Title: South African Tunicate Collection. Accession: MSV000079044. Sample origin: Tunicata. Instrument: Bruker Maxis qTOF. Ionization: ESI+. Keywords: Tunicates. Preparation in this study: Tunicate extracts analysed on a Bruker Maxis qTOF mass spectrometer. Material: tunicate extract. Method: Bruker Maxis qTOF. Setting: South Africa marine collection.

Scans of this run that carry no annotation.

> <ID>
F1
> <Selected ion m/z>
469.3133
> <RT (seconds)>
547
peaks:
[109.102,56] | [141.054,60] | [142.026,64] | [153.131,57] | [237.222,296] |
[259.202,95] | [273.220,59] | [313.207,52] | [317.687,59] | [350.662,61] |
[351.248,59] | [466.363,68] | [467.305,69] | [469.313,1000]

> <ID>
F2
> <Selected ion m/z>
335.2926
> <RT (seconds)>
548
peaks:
[121.099,131] | [138.073,84] | [153.126,138] | [203.134,75] | [207.188,84] |
[233.199,77] | [301.221,75] | [305.745,79] | [318.288,75] | [319.301,101] |
[333.169,1000] | [333.244,104] | [333.277,343] | [335.292,312]

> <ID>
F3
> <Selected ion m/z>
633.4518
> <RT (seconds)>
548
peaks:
[184.075,650] | [301.138,151] | [304.262,94] | [317.171,71] | [333.166,81] |
[337.100,158] | [353.265,117] | [398.242,72] | [399.251,72] | [411.230,88] |
[418.867,91] | [451.386,77] | [514.421,83] | [633.454,1000]

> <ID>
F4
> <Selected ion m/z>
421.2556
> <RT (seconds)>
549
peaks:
[135.114,73] | [184.074,105] | [197.133,127] | [237.225,81] | [267.156,72] |
[401.285,78] | [402.293,83] | [419.227,51] | [421.257,1000]

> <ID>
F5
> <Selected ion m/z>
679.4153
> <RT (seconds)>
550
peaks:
[149.099,112] | [184.072,240] | [251.240,95] | [333.170,111] | [337.106,73] |
[365.243,76] | [365.310,83] | [383.359,87] | [413.272,80] | [495.410,96] |
[586.496,99] | [648.473,86] | [677.466,157] | [679.414,1000]

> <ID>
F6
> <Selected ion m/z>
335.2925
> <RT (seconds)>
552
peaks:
[149.059,75] | [151.149,79] | [203.140,66] | [223.101,73] | [249.897,70] |
[293.174,66] | [306.720,79] | [319.295,84] | [333.168,1000] | [333.242,107] |
[333.276,158] | [335.292,379]

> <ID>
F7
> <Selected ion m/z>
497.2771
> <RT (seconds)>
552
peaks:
[121.102,99] | [135.116,115] | [152.082,99] | [184.069,126] | [195.179,103] |
[245.076,95] | [245.183,114] | [249.222,451] | [251.237,1000] | [259.204,216] |
[273.216,159] | [274.221,126] | [495.303,108] | [497.281,253]

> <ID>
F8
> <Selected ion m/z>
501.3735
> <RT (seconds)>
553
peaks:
[121.102,61] | [194.193,60] | [209.188,67] | [223.205,123] | [233.225,69] |
[236.121,73] | [237.219,54] | [249.218,116] | [251.193,68] | [251.239,1000] |
[252.242,202] | [253.144,71] | [313.163,103] | [501.376,827]

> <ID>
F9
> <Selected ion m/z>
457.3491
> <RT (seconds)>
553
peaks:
[167.074,72] | [184.072,51] | [207.101,59] | [209.193,135] | [223.242,46] |
[237.229,79] | [251.238,199] | [455.240,78] | [455.313,104] | [455.438,54] |
[457.349,1000]

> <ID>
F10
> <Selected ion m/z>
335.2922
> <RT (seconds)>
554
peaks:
[138.061,121] | [139.154,119] | [149.058,162] | [210.184,123] | [231.171,110] |
[251.219,119] | [278.320,96] | [293.176,143] | [301.290,139] | [317.294,106] |
[319.302,81] | [333.167,1000] | [333.274,306] | [335.290,487]

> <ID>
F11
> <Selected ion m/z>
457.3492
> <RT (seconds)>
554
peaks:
[149.068,64] | [156.136,59] | [197.224,83] | [207.102,64] | [209.188,56] |
[223.205,46] | [231.134,47] | [251.239,204] | [252.240,46] | [335.221,54] |
[439.305,42] | [441.367,43] | [455.304,57] | [457.350,1000]

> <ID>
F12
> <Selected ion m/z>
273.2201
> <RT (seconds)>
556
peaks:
[117.068,30] | [120.090,24] | [121.104,39] | [131.084,25] | [159.079,37] |
[161.097,31] | [163.113,28] | [170.108,25] | [189.164,33] | [201.168,30] |
[234.998,24] | [271.191,48] | [271.280,25] | [273.220,1000]

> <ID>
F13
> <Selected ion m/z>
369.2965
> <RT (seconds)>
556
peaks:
[122.054,65] | [183.120,76] | [184.069,69] | [193.193,74] | [238.249,63] |
[252.242,88] | [267.269,71] | [324.363,74] | [326.232,61] | [349.309,88] |
[349.359,62] | [351.285,91] | [367.226,142] | [369.298,1000]

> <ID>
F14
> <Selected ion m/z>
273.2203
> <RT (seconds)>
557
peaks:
[93.067,50] | [105.071,51] | [119.085,49] | [133.105,52] | [147.113,57] |
[161.131,40] | [163.112,48] | [164.116,49] | [174.068,40] | [188.087,39] |
[202.164,52] | [271.188,107] | [271.283,39] | [273.220,1000]

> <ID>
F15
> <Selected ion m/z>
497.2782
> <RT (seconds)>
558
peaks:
[185.076,88] | [195.177,95] | [245.116,115] | [245.189,108] | [249.182,101] |
[251.238,1000] | [255.232,192] | [273.218,231] | [310.195,89] | [326.276,79] |
[425.114,83] | [495.313,99] | [495.339,120] | [497.283,280]

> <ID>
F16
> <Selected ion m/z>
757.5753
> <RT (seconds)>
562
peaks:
[105.111,67] | [184.074,1000] | [185.073,109] | [290.252,75] | [299.208,70] |
[304.232,99] | [333.174,85] | [543.323,70] | [547.336,98] | [576.486,156] |
[596.487,95] | [738.541,70] | [739.510,93] | [755.403,67]

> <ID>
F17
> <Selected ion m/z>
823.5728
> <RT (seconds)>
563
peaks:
[97.099,42] | [173.098,46] | [184.074,1000] | [185.080,80] | [186.074,37] |
[197.077,43] | [339.157,64] | [375.282,34] | [473.157,41] | [819.604,32] |
[820.621,147] | [821.615,86] | [821.669,106] | [823.573,411]

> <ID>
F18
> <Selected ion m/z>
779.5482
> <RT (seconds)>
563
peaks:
[168.078,106] | [182.028,90] | [184.074,1000] | [185.078,121] | [416.099,78] |
[495.300,83] | [497.353,71] | [502.339,59] | [591.561,113] | [592.592,82] |
[764.583,86] | [776.574,86] | [777.575,116] | [779.544,610]

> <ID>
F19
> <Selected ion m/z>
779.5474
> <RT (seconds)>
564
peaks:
[107.085,46] | [168.078,58] | [184.075,1000] | [185.079,101] | [212.210,48] |
[283.178,47] | [502.296,60] | [504.337,47] | [560.451,56] | [591.576,67] |
[745.588,48] | [776.561,74] | [777.576,90] | [779.548,734]

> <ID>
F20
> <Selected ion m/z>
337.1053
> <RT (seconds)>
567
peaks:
[109.103,58] | [149.021,58] | [149.134,51] | [161.095,104] | [235.211,63] |
[289.275,57] | [293.179,66] | [320.298,66] | [321.284,63] | [334.304,61] |
[335.176,114] | [335.217,115] | [335.292,83] | [337.106,1000]

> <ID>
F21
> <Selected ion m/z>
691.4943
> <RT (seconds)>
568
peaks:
[109.104,64] | [184.071,208] | [240.857,63] | [337.102,45] | [376.255,94] |
[381.204,54] | [381.286,45] | [446.259,61] | [549.486,61] | [689.434,68] |
[689.531,67] | [691.496,1000]

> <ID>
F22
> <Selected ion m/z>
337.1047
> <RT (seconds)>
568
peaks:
[140.115,66] | [203.108,77] | [232.765,66] | [275.245,67] | [277.262,88] |
[291.290,67] | [293.166,86] | [296.801,70] | [298.885,68] | [317.288,67] |
[334.283,97] | [335.217,130] | [335.255,110] | [337.105,1000]

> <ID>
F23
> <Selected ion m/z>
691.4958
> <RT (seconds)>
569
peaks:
[184.072,260] | [185.074,38] | [268.184,56] | [325.270,42] | [333.162,51] |
[337.106,79] | [365.136,47] | [385.264,39] | [549.476,79] | [550.484,60] |
[645.499,49] | [683.051,59] | [689.431,139] | [691.495,1000]

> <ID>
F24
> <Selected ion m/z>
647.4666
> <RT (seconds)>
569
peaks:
[184.074,190] | [251.240,63] | [311.258,47] | [325.271,90] | [333.169,88] |
[334.163,43] | [337.105,137] | [338.111,56] | [348.056,58] | [375.252,58] |
[376.248,45] | [457.325,61] | [489.282,60] | [647.469,1000]

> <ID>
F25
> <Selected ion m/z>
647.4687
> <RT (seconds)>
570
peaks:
[161.193,34] | [184.073,120] | [201.174,35] | [309.225,38] | [333.165,52] |
[337.103,77] | [338.112,59] | [339.247,77] | [340.242,41] | [374.255,51] |
[545.676,34] | [644.344,27] | [644.489,46] | [647.468,1000]

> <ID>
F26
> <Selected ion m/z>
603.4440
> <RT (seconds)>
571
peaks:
[243.143,70] | [246.147,57] | [270.174,78] | [311.245,69] | [333.166,87] |
[337.104,107] | [339.245,52] | [363.290,65] | [407.740,69] | [459.270,67] |
[482.325,79] | [543.344,49] | [569.862,56] | [603.444,1000]

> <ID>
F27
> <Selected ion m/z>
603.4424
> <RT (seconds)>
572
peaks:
[184.070,40] | [223.148,46] | [246.155,42] | [287.130,46] | [287.238,49] |
[337.104,56] | [351.284,44] | [426.271,46] | [431.238,70] | [439.804,46] |
[542.343,38] | [543.354,41] | [601.460,49] | [603.445,1000]

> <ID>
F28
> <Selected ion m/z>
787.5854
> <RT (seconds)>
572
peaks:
[168.078,144] | [184.074,1000] | [193.158,182] | [194.163,70] | [278.248,48] |
[311.233,51] | [589.520,63] | [604.530,94] | [606.505,88] | [607.511,52] |
[739.528,52] | [784.498,58] | [785.580,55] | [787.594,98]

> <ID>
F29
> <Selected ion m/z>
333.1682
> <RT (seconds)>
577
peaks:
[141.120,71] | [149.060,68] | [150.066,71] | [240.276,101] | [274.226,91] |
[303.232,154] | [308.889,47] | [317.213,48] | [331.213,64] | [331.259,164] |
[333.168,1000]

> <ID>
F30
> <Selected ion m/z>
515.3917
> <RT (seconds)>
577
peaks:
[111.077,57] | [177.151,51] | [202.123,109] | [223.198,54] | [239.238,98] |
[251.237,87] | [253.225,51] | [255.187,60] | [265.247,99] | [274.220,79] |
[344.183,59] | [513.370,63] | [513.599,59] | [515.390,1000]

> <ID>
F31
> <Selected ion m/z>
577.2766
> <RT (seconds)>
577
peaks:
[167.068,56] | [184.076,81] | [185.061,51] | [201.138,54] | [325.207,48] |
[334.162,63] | [373.196,44] | [435.356,54] | [447.143,86] | [521.216,68] |
[573.968,58] | [575.266,81] | [575.367,42] | [577.276,1000]

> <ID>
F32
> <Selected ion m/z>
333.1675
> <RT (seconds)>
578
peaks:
[119.083,117] | [121.071,71] | [123.117,72] | [149.059,126] | [159.081,76] |
[196.171,68] | [240.267,94] | [257.218,89] | [286.133,72] | [303.233,164] |
[313.274,94] | [317.274,85] | [331.222,98] | [333.167,1000]

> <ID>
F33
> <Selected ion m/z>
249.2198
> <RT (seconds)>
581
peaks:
[97.099,168] | [121.103,160] | [123.079,245] | [125.093,348] | [137.097,152] |
[139.114,157] | [145.103,290] | [149.128,250] | [153.128,154] | [179.033,160] |
[181.160,170] | [193.130,152] | [247.130,258] | [249.222,1000]

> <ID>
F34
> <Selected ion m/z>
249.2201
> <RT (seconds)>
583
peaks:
[93.070,93] | [95.082,100] | [121.100,112] | [125.098,133] | [137.094,121] |
[181.161,103] | [190.132,166] | [193.144,138] | [221.146,130] | [247.165,103] |
[247.207,345] | [249.222,1000]

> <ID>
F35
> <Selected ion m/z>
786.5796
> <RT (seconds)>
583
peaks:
[125.001,70] | [168.078,160] | [184.073,1000] | [193.154,77] | [350.736,62] |
[353.268,62] | [376.324,64] | [501.320,62] | [604.528,217] | [605.527,68] |
[606.518,68] | [753.579,67] | [768.553,76] | [770.564,62]

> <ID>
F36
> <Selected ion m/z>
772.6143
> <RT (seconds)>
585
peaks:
[184.074,1000] | [185.079,88] | [192.037,55] | [289.213,64] | [360.260,59] |
[451.255,59] | [500.285,72] | [560.468,65] | [591.571,62] | [592.571,54] |
[752.578,55] | [769.586,76] | [770.624,93] | [772.611,154]

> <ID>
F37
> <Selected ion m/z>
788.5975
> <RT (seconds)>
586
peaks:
[124.997,50] | [133.082,52] | [168.080,103] | [184.074,1000] | [185.080,60] |
[276.231,40] | [365.304,53] | [576.496,49] | [589.525,43] | [604.525,40] |
[605.536,62] | [605.575,66] | [607.489,38] | [752.572,46]

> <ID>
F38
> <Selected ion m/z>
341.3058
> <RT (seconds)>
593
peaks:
[109.098,64] | [163.072,70] | [163.995,83] | [267.275,67] | [303.290,69] |
[321.245,105] | [321.312,60] | [324.344,70] | [334.271,92] | [339.109,71] |
[339.218,60] | [339.276,58] | [341.306,1000]

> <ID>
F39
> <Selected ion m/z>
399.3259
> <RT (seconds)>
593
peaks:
[124.997,60] | [125.069,63] | [145.101,57] | [159.113,68] | [160.084,63] |
[163.149,54] | [184.074,114] | [271.204,97] | [381.312,48] | [397.297,127] |
[399.326,1000]

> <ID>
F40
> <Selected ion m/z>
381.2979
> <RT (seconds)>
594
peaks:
[105.068,72] | [157.092,30] | [181.163,35] | [184.076,86] | [272.262,25] |
[335.291,26] | [343.255,21] | [379.333,42] | [381.297,1000]

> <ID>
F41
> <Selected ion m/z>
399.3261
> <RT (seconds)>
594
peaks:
[91.049,51] | [107.087,79] | [146.116,54] | [159.122,49] | [163.151,76] |
[175.114,46] | [184.074,49] | [253.191,50] | [289.213,84] | [380.351,72] |
[384.798,48] | [397.290,110] | [399.326,1000]

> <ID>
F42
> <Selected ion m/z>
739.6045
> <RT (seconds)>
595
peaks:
[168.074,142] | [181.154,182] | [184.074,335] | [253.075,127] | [278.248,114] |
[381.300,1000] | [382.302,282] | [385.232,216] | [386.236,110] | [562.484,212] |
[724.539,239] | [725.534,167] | [736.460,108] | [736.531,110]

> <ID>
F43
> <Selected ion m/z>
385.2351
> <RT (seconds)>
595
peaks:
[119.090,50] | [161.127,40] | [184.072,144] | [293.285,36] | [300.155,52] |
[329.225,45] | [351.806,46] | [367.326,84] | [382.293,67] | [383.306,65] |
[385.236,1000]

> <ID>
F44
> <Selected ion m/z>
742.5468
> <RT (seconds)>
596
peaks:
[181.158,240] | [184.074,1000] | [278.242,183] | [290.251,174] | [381.298,397] |
[382.300,110] | [385.236,323] | [386.236,175] | [544.473,92] | [562.482,327] |
[563.488,252] | [574.865,88] | [724.535,92] | [725.547,179]

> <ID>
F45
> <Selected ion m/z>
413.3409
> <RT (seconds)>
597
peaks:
[105.064,46] | [123.115,96] | [136.118,74] | [145.099,46] | [149.133,63] |
[175.112,78] | [184.069,63] | [184.122,50] | [216.143,73] | [233.154,47] |
[289.210,49] | [377.328,60] | [395.337,46] | [413.342,1000]

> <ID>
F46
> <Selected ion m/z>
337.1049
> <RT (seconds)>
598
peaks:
[137.063,40] | [163.145,36] | [205.198,37] | [249.151,32] | [279.270,35] |
[293.177,40] | [319.299,32] | [321.316,35] | [335.176,39] | [335.291,44] |
[337.105,1000]

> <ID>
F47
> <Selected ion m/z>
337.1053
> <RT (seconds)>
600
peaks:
[255.137,52] | [293.182,51] | [295.162,43] | [335.181,121] | [335.219,63] |
[335.296,36] | [337.104,1000]

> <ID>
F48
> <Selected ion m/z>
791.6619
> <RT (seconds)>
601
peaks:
[125.001,62] | [168.078,224] | [184.074,1000] | [185.076,114] | [195.100,39] |
[576.492,49] | [610.503,53] | [722.345,42] | [759.574,52] | [787.569,41] |
[788.602,47] | [789.527,46] | [789.597,73] | [791.661,145]

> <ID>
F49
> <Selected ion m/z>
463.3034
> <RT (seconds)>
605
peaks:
[157.085,55] | [325.271,63] | [339.000,67] | [460.330,67] | [461.333,54] |
[461.406,49] | [463.303,1000]

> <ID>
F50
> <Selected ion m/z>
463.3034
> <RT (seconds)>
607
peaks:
[121.100,28] | [141.055,41] | [193.050,28] | [210.193,19] | [223.100,24] |
[233.078,31] | [351.178,73] | [352.184,36] | [457.408,19] | [461.210,25] |
[461.321,30] | [461.355,22] | [463.305,1000]

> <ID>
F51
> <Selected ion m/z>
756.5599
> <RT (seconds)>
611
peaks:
[181.160,139] | [184.074,1000] | [253.070,151] | [278.250,144] | [290.245,252] |
[383.205,121] | [428.315,118] | [558.490,177] | [576.505,564] | [577.500,213] |
[647.449,139] | [648.453,139] | [738.547,434] | [739.555,268]

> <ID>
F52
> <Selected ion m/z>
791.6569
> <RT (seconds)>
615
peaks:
[123.114,31] | [133.110,45] | [168.077,133] | [169.085,61] | [184.073,1000] |
[185.078,58] | [337.105,29] | [372.184,28] | [477.313,66] | [605.570,28] |
[775.498,38] | [788.629,28] | [789.566,29] | [791.654,175]

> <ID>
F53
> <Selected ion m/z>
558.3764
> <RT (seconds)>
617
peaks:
[123.038,107] | [181.123,217] | [196.943,92] | [235.117,92] | [236.126,273] |
[237.128,143] | [334.144,134] | [379.343,90] | [388.248,84] | [446.253,289] |
[448.263,214] | [449.266,152] | [554.863,96] | [558.376,1000]

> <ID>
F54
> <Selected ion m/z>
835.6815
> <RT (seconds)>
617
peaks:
[147.122,64] | [173.099,66] | [184.073,1000] | [201.167,68] | [207.139,62] |
[363.196,64] | [435.318,75] | [477.315,102] | [478.338,67] | [831.655,68] |
[832.581,139] | [832.663,81] | [833.605,161] | [835.689,260]

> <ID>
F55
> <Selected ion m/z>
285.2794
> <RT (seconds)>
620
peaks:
[97.119,88] | [103.071,165] | [111.983,85] | [135.113,68] | [145.124,129] |
[153.130,101] | [159.140,88] | [173.159,65] | [177.159,81] | [188.201,99] |
[191.165,81] | [201.191,90] | [248.245,56] | [285.281,1000]

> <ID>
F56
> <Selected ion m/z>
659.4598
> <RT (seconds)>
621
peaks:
[184.074,102] | [223.147,111] | [269.147,92] | [274.119,96] | [333.141,165] |
[334.121,174] | [357.250,99] | [417.265,115] | [445.271,94] | [548.328,94] |
[602.396,103] | [657.357,108] | [657.445,103] | [659.459,1000]

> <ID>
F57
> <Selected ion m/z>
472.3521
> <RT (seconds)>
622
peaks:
[97.065,47] | [107.047,118] | [125.061,297] | [135.046,362] | [136.050,56] |
[153.056,462] | [154.061,153] | [171.066,1000] | [172.066,130] | [190.074,58] |
[251.242,71] | [283.192,234] | [396.307,49] | [469.323,42]

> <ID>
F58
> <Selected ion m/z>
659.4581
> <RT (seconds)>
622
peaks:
[184.075,145] | [223.145,145] | [224.154,96] | [269.151,194] | [353.211,156] |
[417.273,148] | [418.276,97] | [487.335,116] | [518.492,100] | [521.456,100] |
[547.337,179] | [577.458,88] | [600.440,160] | [659.462,1000]

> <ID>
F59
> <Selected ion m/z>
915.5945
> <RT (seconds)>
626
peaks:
[184.073,98] | [203.102,86] | [205.109,64] | [259.171,1000] | [260.172,173] |
[413.269,178] | [422.710,71] | [497.099,60] | [523.230,51] | [859.541,56] |
[897.590,66] | [898.582,79] | [911.700,68] | [913.672,76]

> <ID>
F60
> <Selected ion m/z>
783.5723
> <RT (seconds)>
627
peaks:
[168.080,47] | [184.074,117] | [185.079,39] | [189.018,34] | [301.143,71] |
[391.282,222] | [392.284,92] | [393.298,1000] | [394.300,157] | [395.301,45] |
[413.267,668] | [414.268,205] | [414.328,27] | [415.273,27]

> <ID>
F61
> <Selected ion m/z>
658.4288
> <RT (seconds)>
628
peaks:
[228.138,68] | [246.148,105] | [247.134,76] | [256.133,76] | [274.144,90] |
[292.155,167] | [310.165,59] | [374.158,61] | [486.284,125] | [487.287,65] |
[539.389,52] | [546.305,69] | [598.406,64] | [658.429,1000]

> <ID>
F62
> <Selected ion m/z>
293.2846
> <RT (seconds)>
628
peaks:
[107.081,71] | [111.115,49] | [153.134,36] | [181.164,34] | [192.178,52] |
[195.174,109] | [236.825,49] | [267.207,50] | [276.200,49] | [291.234,60] |
[291.274,170] | [293.285,1000]

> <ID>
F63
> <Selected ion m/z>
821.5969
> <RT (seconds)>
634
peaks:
[184.073,1000] | [185.073,65] | [290.252,66] | [337.103,61] | [351.210,58] |
[355.285,85] | [409.223,42] | [414.265,78] | [487.362,140] | [633.618,43] |
[818.637,60] | [818.693,61] | [819.586,86] | [821.592,913]

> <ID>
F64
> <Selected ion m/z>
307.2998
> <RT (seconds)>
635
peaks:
[107.087,50] | [125.096,53] | [134.082,59] | [137.137,58] | [147.129,43] |
[167.145,45] | [181.158,44] | [209.197,54] | [213.244,68] | [290.285,43] |
[304.312,46] | [305.160,78] | [305.295,106] | [307.299,1000]

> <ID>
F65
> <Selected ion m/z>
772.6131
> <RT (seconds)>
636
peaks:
[184.073,1000] | [278.252,154] | [290.251,168] | [308.261,93] | [572.500,116] |
[590.518,186] | [591.515,156] | [609.520,182] | [752.561,250] | [753.563,128] |
[754.582,134] | [770.522,96] | [770.588,105] | [772.611,367]

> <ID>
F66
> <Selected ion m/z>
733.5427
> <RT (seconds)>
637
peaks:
[127.094,47] | [168.079,70] | [181.056,87] | [184.075,185] | [223.154,45] |
[235.062,85] | [253.070,107] | [271.082,78] | [383.200,71] | [482.274,51] |
[730.592,68] | [731.471,69] | [731.557,65] | [733.543,1000]

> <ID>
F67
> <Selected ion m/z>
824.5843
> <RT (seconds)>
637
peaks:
[184.073,1000] | [321.730,81] | [485.356,84] | [542.319,98] | [569.447,83] |
[658.439,98] | [803.536,101] | [821.176,84] | [821.603,283] | [821.661,167] |
[821.719,97] | [822.597,195] | [822.677,133] | [824.584,630]

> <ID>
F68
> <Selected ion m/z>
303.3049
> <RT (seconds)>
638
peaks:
[91.053,419] | [157.014,465] | [212.237,1000] | [301.142,659] | [301.210,295] |
[303.305,535]

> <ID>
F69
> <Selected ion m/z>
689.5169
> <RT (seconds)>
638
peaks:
[99.083,43] | [184.073,118] | [185.228,48] | [247.207,43] | [313.273,34] |
[394.032,44] | [413.298,46] | [549.482,64] | [632.447,51] | [685.469,31] |
[686.440,30] | [687.447,85] | [687.950,30] | [689.516,1000]

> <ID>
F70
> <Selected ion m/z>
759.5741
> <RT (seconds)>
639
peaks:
[75.877,30] | [184.074,164] | [283.123,32] | [361.286,46] | [362.281,29] |
[405.194,33] | [427.360,60] | [502.291,33] | [535.323,113] | [536.331,30] |
[647.450,253] | [648.445,49] | [756.534,28] | [759.574,1000]

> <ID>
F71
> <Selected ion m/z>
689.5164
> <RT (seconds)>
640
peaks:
[184.075,260] | [265.112,67] | [333.169,89] | [350.342,49] | [373.187,72] |
[498.339,44] | [525.911,71] | [549.483,89] | [550.489,48] | [589.542,46] |
[632.452,56] | [685.527,67] | [686.555,74] | [689.517,1000]

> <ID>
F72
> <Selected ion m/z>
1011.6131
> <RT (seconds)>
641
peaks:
[186.130,57] | [205.194,55] | [321.158,37] | [692.317,41] | [1007.654,48] |
[1007.698,52] | [1009.586,97] | [1011.616,1000]

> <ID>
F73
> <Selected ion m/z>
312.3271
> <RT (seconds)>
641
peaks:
[149.060,138] | [181.133,62] | [232.210,64] | [237.113,173] | [251.239,57] |
[255.123,50] | [271.261,58] | [272.266,51] | [273.218,62] | [274.217,72] |
[310.139,100] | [310.165,45] | [312.327,1000]

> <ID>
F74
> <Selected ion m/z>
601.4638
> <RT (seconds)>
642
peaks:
[115.113,69] | [133.068,67] | [171.139,65] | [421.256,47] | [538.767,63] |
[585.447,74] | [598.586,42] | [599.418,51] | [599.573,90] | [601.465,1000]

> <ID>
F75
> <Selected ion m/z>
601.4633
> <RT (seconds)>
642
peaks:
[199.118,55] | [255.076,59] | [276.165,51] | [322.165,70] | [324.299,56] |
[428.404,38] | [545.843,58] | [598.406,39] | [599.402,43] | [601.466,1000]

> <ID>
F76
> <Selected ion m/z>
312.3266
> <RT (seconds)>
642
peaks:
[101.902,56] | [149.065,36] | [209.118,81] | [237.115,82] | [251.242,44] |
[255.120,83] | [273.209,36] | [295.304,47] | [312.326,1000]

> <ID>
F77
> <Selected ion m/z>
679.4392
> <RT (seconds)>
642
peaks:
[184.070,136] | [221.081,186] | [237.076,94] | [239.092,79] | [251.089,72] |
[261.073,63] | [262.080,115] | [280.084,66] | [337.109,96] | [339.349,99] |
[663.451,65] | [677.420,532] | [677.493,1000] | [679.437,466]

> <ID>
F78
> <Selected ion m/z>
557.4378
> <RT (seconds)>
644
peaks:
[171.100,49] | [270.286,32] | [399.308,53] | [400.325,35] | [446.309,55] |
[471.320,34] | [554.559,66] | [555.383,74] | [555.475,38] | [555.554,47] |
[557.439,1000]

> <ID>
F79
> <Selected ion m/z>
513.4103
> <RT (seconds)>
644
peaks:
[121.104,43] | [268.119,41] | [511.254,31] | [511.350,74] | [511.456,33] |
[513.412,1000]

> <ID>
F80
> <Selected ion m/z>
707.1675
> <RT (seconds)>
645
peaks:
[184.075,211] | [185.078,108] | [286.011,81] | [311.256,136] | [355.073,110] |
[357.076,83] | [366.313,102] | [373.104,119] | [446.121,128] | [703.580,89] |
[704.507,84] | [705.452,107] | [705.555,88] | [707.167,1000]

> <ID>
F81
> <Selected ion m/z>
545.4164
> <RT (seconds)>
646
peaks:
[142.065,79] | [155.071,83] | [279.302,86] | [313.289,111] | [333.165,56] |
[543.386,125] | [543.439,85] | [545.415,1000]

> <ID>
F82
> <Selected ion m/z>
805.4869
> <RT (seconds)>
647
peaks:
[163.112,187] | [184.074,1000] | [415.174,537] | [416.174,118] | [471.238,523] |
[472.240,221] | [527.298,397] | [528.299,150] | [563.229,123] | [581.239,129] |
[637.300,365] | [675.350,111] | [693.364,185] | [731.421,144]

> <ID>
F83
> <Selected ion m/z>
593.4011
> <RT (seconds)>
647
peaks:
[149.058,49] | [167.073,50] | [177.052,60] | [195.066,73] | [196.065,51] |
[213.074,150] | [421.260,90] | [481.275,94] | [533.384,60] | [589.447,56] |
[590.448,294] | [591.388,301] | [591.450,126] | [593.401,1000]

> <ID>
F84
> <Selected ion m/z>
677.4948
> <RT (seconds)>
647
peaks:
[115.087,30] | [184.072,42] | [199.100,29] | [215.095,25] | [239.099,41] |
[294.135,28] | [303.136,20] | [335.223,38] | [361.249,21] | [421.242,21] |
[478.323,28] | [674.460,78] | [675.453,43] | [677.495,1000]

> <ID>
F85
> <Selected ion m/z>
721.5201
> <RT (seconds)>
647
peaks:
[177.115,28] | [184.074,273] | [185.078,44] | [205.126,32] | [364.265,45] |
[365.259,26] | [429.303,31] | [484.282,24] | [583.518,33] | [685.438,37] |
[705.602,30] | [708.539,37] | [719.479,59] | [721.522,1000]

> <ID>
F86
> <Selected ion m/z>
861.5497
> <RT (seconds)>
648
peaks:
[163.115,167] | [415.176,858] | [416.178,255] | [471.237,884] | [472.244,297] |
[527.302,1000] | [528.307,290] | [583.360,181] | [637.299,213] | [693.361,736] |
[694.363,315] | [731.414,262] | [749.424,459] | [750.427,265]

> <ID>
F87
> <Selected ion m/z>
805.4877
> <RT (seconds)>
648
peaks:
[163.112,128] | [168.076,202] | [184.074,1000] | [415.177,244] | [471.238,204] |
[472.238,82] | [527.300,376] | [581.241,72] | [633.353,75] | [637.301,199] |
[675.362,140] | [693.362,171] | [803.545,90] | [805.499,229]

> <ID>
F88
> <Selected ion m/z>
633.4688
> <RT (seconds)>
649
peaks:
[107.051,16] | [125.062,17] | [142.059,47] | [155.071,32] | [186.087,15] |
[215.090,13] | [346.204,17] | [507.315,17] | [592.344,16] | [623.480,14] |
[630.606,19] | [631.406,19] | [631.458,13] | [633.471,1000]

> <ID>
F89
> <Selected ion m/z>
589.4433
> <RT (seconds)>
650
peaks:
[156.072,28] | [171.062,26] | [193.049,20] | [211.060,21] | [310.318,20] |
[337.095,18] | [419.244,17] | [463.306,26] | [468.774,18] | [479.255,25] |
[527.705,17] | [587.422,24] | [587.553,18] | [589.444,1000]

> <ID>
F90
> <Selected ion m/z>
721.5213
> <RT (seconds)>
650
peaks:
[87.111,27] | [184.074,371] | [186.080,31] | [260.241,39] | [361.272,38] |
[362.283,37] | [364.264,43] | [608.348,36] | [663.447,31] | [685.428,75] |
[718.498,28] | [718.570,27] | [719.470,70] | [721.522,1000]

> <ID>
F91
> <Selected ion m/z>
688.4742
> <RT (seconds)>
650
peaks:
[184.076,108] | [205.086,387] | [223.097,152] | [233.081,302] | [251.094,1000] |
[252.096,109] | [269.103,406] | [325.163,159] | [519.290,189] | [579.319,147] |
[631.414,369] | [685.437,318] | [686.454,274] | [688.477,437]
